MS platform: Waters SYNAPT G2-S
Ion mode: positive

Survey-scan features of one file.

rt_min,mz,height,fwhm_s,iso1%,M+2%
1.70,134.941,2.3e2,5,-,-
1.70,141.982,1.8e2,6,-,-
1.70,116.975,1.7e2,7,-,-
1.70,216.886,1.4e2,6,-,-
1.70,231.041,1.1e2,5,-,-
1.70,93.974,1.1e2,8,-,-
1.70,139.962,8.6e1,9,-,-
1.70,286.838,6.2e1,4,-,-
1.71,236.936,3.8e2,2,-,-
1.71,100.932,1.6e2,5,-,-
1.71,179.916,1.5e2,9,-,-
1.71,295.833,1.0e2,3,-,-
1.71,173.137,9.3e1,3,-,-
1.72,137.987,2.9e2,5,-,-
1.72,258.886,2.8e2,3,-,-
1.72,173.077,2.1e2,3,-,-
1.72,247.892,1.7e2,10,-,-
1.72,161.095,1.2e2,5,-,-
1.72,219.894,1.2e2,4,-,-
1.72,114.970,1.1e2,14,-,-
1.73,167.916,5.6e2,9,-,-
1.73,301.075,3.1e2,9,-,-
1.73,170.913,1.7e2,3,-,-
1.74,296.903,1.4e2,2,-,-
1.74,199.179,9.8e1,3,-,-
1.74,183.970,8.5e1,5,-,-
1.74,150.913,8.4e1,4,-,-
1.75,279.861,2.2e2,6,-,-
1.75,236.939,2.2e2,7,-,-
1.75,234.898,2.1e2,4,-,-
1.75,258.882,1.6e2,4,-,-
1.75,259.853,1.4e2,7,-,-
1.76,289.089,2.9e2,7,-,-
1.76,234.862,2.4e2,12,-,-
1.76,173.929,1.7e2,3,-,-
1.76,250.901,1.6e2,5,-,-
1.76,179.988,1.3e2,5,-,-
1.76,140.067,9.9e1,7,-,-
1.77,223.905,3.8e2,5,-,-
1.77,139.987,3.1e2,11,-,-
1.77,309.937,1.4e2,7,-,-
1.77,86.096,1.3e2,3,-,-
1.77,188.935,1.1e2,12,-,-
1.77,97.029,9.9e1,5,-,-
1.77,110.960,8.4e1,3,-,-
1.77,429.107,7.0e1,3,-,-
1.77,166.957,2.9e2,2,-,-
1.77,194.931,1.5e2,5,-,-
1.77,138.951,1.3e2,9,-,-
1.77,270.893,1.3e2,12,-,-
1.77,303.879,1.2e2,4,-,-
1.77,355.074,1.1e2,10,-,-
1.77,173.867,1.1e2,5,-,-
1.78,321.024,2.1e2,2,-,-
1.78,154.964,1.5e2,14,-,-
1.78,613.158,1.4e2,5,-,-
1.78,214.914,1.4e2,8,-,-
1.78,272.875,8.0e1,5,-,-
1.79,118.086,3.6e2,8,-,-
1.79,241.882,3.3e2,14,-,-
1.79,258.886,2.3e2,5,-,-
1.79,220.883,1.7e2,6,-,-
1.79,218.867,1.4e2,9,-,-
1.79,298.832,1.4e2,3,-,-
1.79,219.934,1.3e2,14,-,-
1.79,370.816,1.3e2,7,-,-
1.79,110.976,6.7e1,7,-,-
1.80,187.154,7.6e2,4,-,-
1.80,156.961,6.5e2,19,-,-
1.80,191.938,4.3e2,5,-,-
1.80,130.049,3.7e2,4,-,-
1.83,98.961,3.3e2,24,-,-
1.83,217.858,2.2e2,38,-,-
1.83,158.950,2.0e2,5,-,-
1.83,170.913,1.2e2,8,-,-
1.84,262.857,2.7e2,6,-,-
1.84,247.881,1.8e2,9,-,-
1.84,216.887,1.2e2,5,-,-
1.84,278.831,7.3e1,5,-,-
1.85,173.077,2.2e2,12,-,-
1.85,293.842,1.4e2,6,-,-
1.85,156.113,9.9e1,6,-,-
1.87,213.887,3.3e2,9,-,-
1.87,156.076,2.9e2,6,-,-
1.87,249.875,2.2e2,8,-,-
1.87,197.909,1.3e2,8,-,-
1.87,150.912,1.2e2,4,-,-
1.87,177.900,1.1e2,16,-,-
1.87,236.855,1.1e2,4,-,-
1.87,273.855,9.7e1,9,-,-
1.87,202.894,9.0e1,5,-,-
1.88,98.984,2.7e2,3,-,-
1.88,170.094,1.1e2,10,-,-
1.88,392.814,7.9e1,9,-,-
1.88,273.888,6.3e1,6,-,-
1.89,250.879,1.4e2,12,-,-
1.89,96.971,1.3e2,11,-,-
1.89,239.884,1.2e2,6,-,-
1.90,269.104,7.0e2,5,-,-
1.90,197.899,4.0e2,16,-,-
